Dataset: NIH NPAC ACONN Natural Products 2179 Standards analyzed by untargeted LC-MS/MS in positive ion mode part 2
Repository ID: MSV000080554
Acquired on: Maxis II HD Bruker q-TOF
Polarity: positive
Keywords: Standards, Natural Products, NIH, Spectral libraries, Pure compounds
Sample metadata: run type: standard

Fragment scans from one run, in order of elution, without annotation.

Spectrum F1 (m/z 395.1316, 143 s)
strong (>30%): 395.134
medium (5-30%): 135.046 136.050 137.063 163.042 197.016 215.025 233.081 239.009 257.015 275.026
weak (<5%): 117.034 119.049 123.965 146.031 159.055 177.043 185.047 196.124 198.016 255.005 272.028

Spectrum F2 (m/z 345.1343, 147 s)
strong (>30%): 121.065
medium (5-30%): 93.070 103.054 104.058 105.046 122.068 165.054 206.957
weak (<5%): 91.043 95.052 102.042 106.048 142.959 155.146 163.044 166.059 168.083 169.052 197.068 208.077 232.997 241.099

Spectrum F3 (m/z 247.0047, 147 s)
strong (>30%): 143.013 143.983 159.007 168.919 171.904 186.928 187.003
medium (5-30%): 90.904 96.998 108.913 125.000 125.974 126.924 127.989 140.999 142.985 153.895 161.986 168.992 189.916 204.942
weak (<5%): 188.002

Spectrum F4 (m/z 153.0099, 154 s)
strong (>30%): 97.008 123.007 140.979
medium (5-30%): 78.996 79.023 95.020 96.977 101.014 101.094 104.996 108.959 108.991 109.010 110.022 118.016 122.974 125.955 139.002 140.954 141.017 141.990 150.968

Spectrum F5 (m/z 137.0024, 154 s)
strong (>30%): 86.992 95.010 95.999 104.015
medium (5-30%): 77.002 77.989 79.991 86.003 97.004 99.007 100.985 102.957 116.006
weak (<5%): 71.017 82.005 87.999 90.945 95.033 99.989 111.004 113.019 120.963

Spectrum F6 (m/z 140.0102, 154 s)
strong (>30%): 78.997 97.008 99.002 119.013
medium (5-30%): 78.958 79.021 80.987 88.994 89.976 95.007 96.001 101.009 101.991 104.964 104.999 106.965 109.010 111.000 122.984 124.966 125.973 126.982

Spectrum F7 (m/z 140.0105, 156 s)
strong (>30%): 78.998 79.023 80.994 97.008 99.004 124.965
medium (5-30%): 80.027 83.982 89.007 90.989 92.990 98.986 99.995 108.972 109.941 109.981 119.017 120.982 124.990 125.960

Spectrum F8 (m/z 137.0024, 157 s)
strong (>30%): 86.004 86.993 95.010 96.000 104.015
medium (5-30%): 76.999 77.987 87.999 97.000 100.992 105.003 116.006 125.012
weak (<5%): 78.995 87.924 89.024 90.946 92.077 93.036 95.979 118.006 134.976

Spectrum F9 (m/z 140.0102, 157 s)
strong (>30%): 78.996 88.989 95.997 97.003 97.029 104.961 119.016 124.969 125.002 125.978 127.954
medium (5-30%): 80.991 108.966 108.998 110.011 110.988 117.012 120.989 126.966 131.998

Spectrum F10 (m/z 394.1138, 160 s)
strong (>30%): 235.024 247.024 316.083 362.089
medium (5-30%): 151.039 179.034 219.028 317.087 363.092
weak (<5%): 167.034 191.033 207.030 211.026 234.042 236.029 248.029 253.034 262.037 263.023 273.066 288.086 394.114

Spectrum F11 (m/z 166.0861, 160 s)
strong (>30%): 134.060 150.056 151.063
medium (5-30%): 70.959 90.949 104.049 106.066 125.014 134.920 150.953 152.931 153.960 166.089
weak (<5%): 79.059 86.994 89.940 120.087 133.996 136.937 151.952 157.972 158.942

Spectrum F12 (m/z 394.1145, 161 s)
strong (>30%): 235.023 247.026 316.083 362.090
medium (5-30%): 151.041 179.035 219.031 248.028 257.104 263.018 273.071 317.087 363.091
weak (<5%): 82.066 167.040 220.033 236.028 251.118 262.034 275.118 301.058 363.057

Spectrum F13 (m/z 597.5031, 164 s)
strong (>30%): 528.497
medium (5-30%): 136.975 137.062 154.985 172.994 395.483 437.053 442.475 451.490 498.491 508.264 519.493 528.994 538.506 545.940 565.962
weak (<5%): 95.010 177.059 184.075 214.159 218.115 519.724

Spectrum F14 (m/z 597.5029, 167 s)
strong (>30%): 519.492 528.499 528.996
medium (5-30%): 131.081 154.986 163.043 172.995 230.160 247.932 319.933 395.484 451.487 453.955 472.484 498.489 519.995 529.505 537.510 545.501 545.961 546.960 565.964

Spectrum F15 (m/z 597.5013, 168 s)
strong (>30%): 528.498
medium (5-30%): 93.021 95.010 136.974 147.047 154.988 163.037 172.995 213.016 247.931 287.693 413.941 437.072 442.504 498.501 507.504 519.498 519.993 528.997 529.501 537.507 565.975

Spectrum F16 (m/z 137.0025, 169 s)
strong (>30%): 86.994 95.009 95.999 104.015
medium (5-30%): 76.999 77.988 79.021 80.983 86.003 93.887 97.001 100.986 102.951 108.010 116.007 125.012
weak (<5%): 70.972 73.036 85.031 87.999 100.019 116.997

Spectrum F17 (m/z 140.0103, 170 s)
strong (>30%): 78.996 80.993 97.006 99.000 117.014
medium (5-30%): 75.957 92.983 104.015 122.946 122.973 124.998

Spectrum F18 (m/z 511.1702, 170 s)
strong (>30%): 185.072 349.119
medium (5-30%): 167.061 186.076 213.066 350.123 511.178
weak (<5%): 140.059 168.039 168.066 173.127 185.029 187.089 195.059 214.063 234.110 255.126 275.203 290.100 351.191 385.203 413.192

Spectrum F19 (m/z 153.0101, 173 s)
strong (>30%): 78.998 97.009 104.994 110.020 118.017 123.013 141.016
medium (5-30%): 74.930 78.983 92.946 100.944 101.016 106.979 108.992 109.016 115.000 132.018 139.003 140.985 141.987 143.025 143.974

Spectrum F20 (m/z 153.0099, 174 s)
strong (>30%): 97.009 140.982
medium (5-30%): 72.936 78.997 79.020 89.906 101.016 106.928 108.989 109.012 110.018 115.026 118.016 120.922 124.986 125.004 139.002 141.017 141.985 150.965
weak (<5%): 74.929

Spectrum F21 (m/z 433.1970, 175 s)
strong (>30%): 256.134 284.126 302.138 319.165 320.154
medium (5-30%): 91.054 105.057 120.044 134.061 146.063 160.038 172.039 174.056 204.067 238.123 260.130 285.134 303.137 321.153 433.197
weak (<5%): 172.071 228.138

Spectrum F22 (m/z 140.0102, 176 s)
strong (>30%): 78.997 97.005 99.005 117.013
medium (5-30%): 101.993 108.994 116.975 122.984 124.961 127.000

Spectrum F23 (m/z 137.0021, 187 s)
strong (>30%): 86.994 95.009 95.998 104.014
medium (5-30%): 77.990 79.021 86.004 86.971 87.931 87.992 97.004 116.006 120.966 125.012
weak (<5%): 76.998 78.042 80.011 89.012 90.959 98.985 104.985 107.000

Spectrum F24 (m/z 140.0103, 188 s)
strong (>30%): 80.994 95.992 97.007 99.004 117.012 124.965 125.976 140.012
medium (5-30%): 78.954 78.998 87.990 88.993 106.958 110.007 115.055 122.970 125.003

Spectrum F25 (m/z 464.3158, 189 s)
strong (>30%): 464.319
medium (5-30%): 354.242 416.297 434.305 446.308
weak (<5%): 95.088 238.163 310.220 336.233 355.245 360.230 362.251 378.238 390.241 408.252 409.257 414.286 417.302 418.309 428.295 435.309 447.309

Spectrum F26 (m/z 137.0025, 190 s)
strong (>30%): 86.994 95.009 95.999 104.014
medium (5-30%): 77.988 79.022 86.003 87.929 87.994 97.007 102.952 116.006 125.012
weak (<5%): 72.924 77.005 95.064 99.037 100.002 105.003 117.003 120.002 120.038

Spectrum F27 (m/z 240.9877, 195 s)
strong (>30%): 84.959 102.971 162.975
medium (5-30%): 81.073 86.991 88.940 107.043 116.970 120.083 128.062 134.983 147.949 152.988 155.935 165.961 171.002 180.837 180.986 182.000 184.986 198.994 200.010

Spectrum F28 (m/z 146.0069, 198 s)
strong (>30%): 86.001 86.993 95.009 96.000 116.004 134.921
medium (5-30%): 72.934 76.999 79.017 87.926 88.001 97.003 102.952 104.014 105.002 116.908 116.978 116.995 126.974 132.952 137.930 137.942

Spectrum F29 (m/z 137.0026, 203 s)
strong (>30%): 86.002 86.993 95.010 95.999 104.015
medium (5-30%): 77.987 87.064 87.929 97.005 99.006 116.008
weak (<5%): 71.008 72.935 78.012 78.987 87.996 90.001 102.975 108.104 111.006 116.999 125.014

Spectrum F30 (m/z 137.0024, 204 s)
strong (>30%): 86.004 86.993 95.009 95.999 104.014
medium (5-30%): 70.980 77.989 116.006
weak (<5%): 74.012 77.975 87.116 88.991 90.000 91.084 94.980 97.007 99.005 102.959 108.993 109.009 120.959 125.012

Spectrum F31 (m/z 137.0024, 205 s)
strong (>30%): 86.993 95.009 96.000 104.016
medium (5-30%): 76.998 77.987 78.014 86.003 87.105 87.928 97.003 105.005 116.005
weak (<5%): 86.099 89.045 90.950 98.868 99.989 107.000 107.975 108.011 125.014

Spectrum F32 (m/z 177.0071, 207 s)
strong (>30%): 95.010 96.008 104.016
medium (5-30%): 86.003 86.994 87.995 97.003 105.013 107.001 108.995 116.006 117.003 118.000 125.012 126.010 146.009 147.006
weak (<5%): 74.976 76.997 77.988 91.057 106.011

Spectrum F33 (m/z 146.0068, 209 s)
strong (>30%): 86.004 95.009 95.999 104.013
medium (5-30%): 77.987 86.063 86.993 87.019 90.944 97.004 103.936 116.004 120.967 124.990 125.012 134.922 136.968 138.980
weak (<5%): 79.021 94.987 108.960 118.926

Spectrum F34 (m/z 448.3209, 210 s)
strong (>30%): 448.323
medium (5-30%): 338.250 392.258 418.314 430.314
weak (<5%): 184.112 210.127 250.158 265.178 282.210 294.220 302.200 306.222 316.202 339.256 362.246 374.246 384.270 400.298 401.302 412.298 431.314

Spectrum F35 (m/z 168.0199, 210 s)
strong (>30%): 100.002 101.001 101.999 108.018 109.006
medium (5-30%): 79.004 84.957 91.988 92.991 93.017 102.972 102.998 110.004 111.004 112.013 117.022 118.018 122.011 131.006 138.019 138.993 139.997

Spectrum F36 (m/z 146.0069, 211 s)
strong (>30%): 86.003 86.995 95.009 95.999 104.015
medium (5-30%): 77.927 77.987 78.991 80.935 87.989 88.975 90.948 95.980 100.943 106.908 109.968 116.001 116.887 116.979 118.921 134.919 136.932

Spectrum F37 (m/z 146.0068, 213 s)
strong (>30%): 86.005 95.009 96.000 104.014
medium (5-30%): 73.937 77.986 86.993 88.912 88.973 91.946 100.960 105.003 108.010 109.990 116.005 116.908 117.976 125.008 127.971 128.973 136.940 138.954

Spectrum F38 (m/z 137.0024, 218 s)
strong (>30%): 77.986 86.994 95.010 95.999 104.014
medium (5-30%): 76.997 86.004 87.927 87.993 97.002 99.005 99.085 106.999 117.006
weak (<5%): 69.979 72.942 72.990 74.974 86.063 86.970 106.981 108.981

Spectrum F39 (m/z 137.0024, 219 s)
strong (>30%): 86.004 86.993 95.009 95.999 104.014
medium (5-30%): 77.985 97.002 100.993 105.015 108.010 118.948
weak (<5%): 71.007 76.995 77.898 80.013 86.966 92.061 95.101 98.990 116.006 116.998 125.011

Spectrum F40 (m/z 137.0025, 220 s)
strong (>30%): 77.987 86.993 95.009 96.000 104.015
medium (5-30%): 86.005 87.999 97.004 99.004 102.952 116.006 125.009
weak (<5%): 76.997 78.986 83.017 86.962 87.121 87.937 94.929 95.070 100.002 105.005

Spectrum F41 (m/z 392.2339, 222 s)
strong (>30%): 256.111 268.109
medium (5-30%): 130.066 149.058 156.068 157.079 169.078 170.079 182.090 185.075 193.039 197.071 198.078 209.107 237.139 269.112 280.114 308.143 308.174 323.164 324.170 336.171

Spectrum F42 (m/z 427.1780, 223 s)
strong (>30%): 79.021 145.102 155.087 171.082 173.097 201.092
medium (5-30%): 105.068 131.084 143.086 149.096 156.090 172.090 190.103 191.108 202.094 215.108 219.101 235.097 243.103 261.113 331.134 349.155

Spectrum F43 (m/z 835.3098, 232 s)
strong (>30%): 429.152
medium (5-30%): 83.049 175.112 179.069 191.070 207.064 209.083 219.101 233.120 247.101 263.106 263.136 291.120 329.112 330.103 430.162 676.008 808.004
weak (<5%): 189.091 213.030 245.119 431.162

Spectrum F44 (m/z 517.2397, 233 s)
strong (>30%): 194.071 267.100 355.153
medium (5-30%): 171.084 172.090 183.117 193.062 195.075 212.083 245.120 268.106 282.127 293.150 356.156
weak (<5%): 129.071 155.092 161.097 168.091 189.091 199.113 285.110 415.178

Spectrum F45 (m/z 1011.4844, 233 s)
strong (>30%): 194.072 267.098 355.151
medium (5-30%): 99.930 157.102 172.087 179.070 189.091 193.062 195.080 212.082 282.098 282.123 356.151 367.189 415.182 515.196 516.206 517.202 517.251 519.238 624.303

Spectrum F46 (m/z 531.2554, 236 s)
strong (>30%): 157.101 249.089
medium (5-30%): 125.058 129.071 142.079 156.097 179.086 250.092 267.101 341.174 369.169
weak (<5%): 83.048 130.075 143.083 158.106 171.115 173.137 180.090 183.118 268.105 429.191 489.183

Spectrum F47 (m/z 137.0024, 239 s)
strong (>30%): 77.987 86.002 86.993 95.010 96.001 104.013
medium (5-30%): 79.004 86.966 87.093 87.927 87.992 88.990 90.104 97.002 102.952 106.996 108.006 116.004 119.999 120.964

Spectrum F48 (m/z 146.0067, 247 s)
strong (>30%): 86.004 86.994 95.008 104.013 116.001 125.012
medium (5-30%): 72.932 76.998 77.988 87.905 102.950 106.965 123.989 125.974 132.925 134.921 136.915

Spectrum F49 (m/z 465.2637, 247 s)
strong (>30%): 105.034 109.100 143.088 157.102 185.132 199.149 209.135 243.177 255.210 283.209
medium (5-30%): 81.071 93.068 145.102 159.118 170.110 171.115 185.098 194.109 197.131 201.131 265.194 284.207

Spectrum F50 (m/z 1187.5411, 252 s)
strong (>30%): 545.255 605.276 607.290
medium (5-30%): 105.034 157.102 175.112 197.134 211.148 253.196 281.191 299.203 485.234 546.257 547.271 606.279 608.293
weak (<5%): 145.102 171.118 283.206 303.169 486.233 487.250

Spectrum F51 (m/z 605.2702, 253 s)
strong (>30%): 105.034 545.250 605.279
medium (5-30%): 95.085 107.085 121.100 133.095 149.096 173.098 195.122 197.132 209.129 210.142 211.148 227.144 253.202 279.139 487.239 545.210 546.255 547.268 548.272

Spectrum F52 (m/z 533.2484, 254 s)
strong (>30%): 411.220
medium (5-30%): 225.172 378.460 412.219 533.252
weak (<5%): 85.065 107.087 121.104 134.826 137.060 145.101 148.974 155.046 159.084 175.897 194.110 211.142 293.105 323.250 371.155 411.092 529.077

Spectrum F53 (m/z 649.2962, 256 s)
strong (>30%): 105.034 265.199 589.281 649.302
medium (5-30%): 105.071 121.102 145.100 157.102 169.104 181.103 194.109 195.117 197.131 209.132 210.139 211.149 223.149 283.206 469.240 529.260 530.264 590.281

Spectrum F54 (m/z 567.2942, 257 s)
strong (>30%): 105.033 147.118 209.134 265.201 283.208 325.214
medium (5-30%): 93.058 100.002 100.079 131.084 142.080 145.102 167.085 169.104 170.954 173.100 179.085 187.155 196.122 211.151 266.202 326.218

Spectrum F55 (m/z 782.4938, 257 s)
strong (>30%): 782.502
medium (5-30%): 410.286 470.306 704.468 764.486 765.490
weak (<5%): 234.123 246.126 260.148 272.144 288.179 330.226 342.223 356.240 357.245 382.255 411.289 428.292 471.309 488.320 489.326 705.473

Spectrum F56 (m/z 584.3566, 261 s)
strong (>30%): 105.069 119.086 131.086 145.102 157.101 173.133 187.150 197.135 215.143
medium (5-30%): 91.054 93.071 107.084 117.069 143.086 147.081 155.086 159.083 159.119 169.104 173.097 182.110 233.156

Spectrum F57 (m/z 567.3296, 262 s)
strong (>30%): 91.057 93.071 105.071 119.084 128.064 129.070 131.085 133.101 143.085 145.101 155.087 157.100 158.106 159.116 169.103 173.098 173.135 187.149 197.136 215.144 216.144
medium (5-30%): 154.079

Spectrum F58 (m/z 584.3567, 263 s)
strong (>30%): 93.072 95.082 105.069 107.090 131.088 133.105 145.102 155.086 157.100 159.120 169.103 171.117 187.151 197.133 215.144
medium (5-30%): 117.069 135.080 143.086 168.101 173.133 216.144 552.857

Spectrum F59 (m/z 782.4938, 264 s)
strong (>30%): 782.499
medium (5-30%): 410.287 428.293 470.309 471.314 764.494 765.499
weak (<5%): 248.139 288.176 304.201 318.228 328.205 329.211 356.233 358.255 411.290 472.320 488.314 489.323 704.468 763.477 766.499

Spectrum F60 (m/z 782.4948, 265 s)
strong (>30%): 782.501
medium (5-30%): 410.284 470.311 471.313 704.472 764.486 765.498
weak (<5%): 248.152 276.173 302.185 316.202 329.214 342.229 354.226 355.230 395.263 411.289 428.300 429.303 488.323 705.476 763.486

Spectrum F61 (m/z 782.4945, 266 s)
strong (>30%): 782.502
medium (5-30%): 410.283 470.308 471.310 764.490 765.506
weak (<5%): 274.156 276.171 288.180 300.175 342.221 354.224 356.236 382.258 411.288 428.296 488.318 650.420 704.468 705.472 763.477 766.492

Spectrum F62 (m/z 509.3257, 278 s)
strong (>30%): 91.052 117.071 119.085 131.086 142.082 143.086 145.103 155.088 157.103 159.117 161.098 173.134 187.147 197.132 215.147
medium (5-30%): 81.070 105.068 133.101 147.117 169.102 189.130 199.152

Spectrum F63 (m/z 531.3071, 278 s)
strong (>30%): 531.311
medium (5-30%): 119.085 471.290
weak (<5%): 80.984 82.114 104.065 128.051 133.068 135.086 151.074 219.012 228.175 253.122 263.128 313.147 314.152 397.237 429.284 470.488 472.238 472.289 473.295
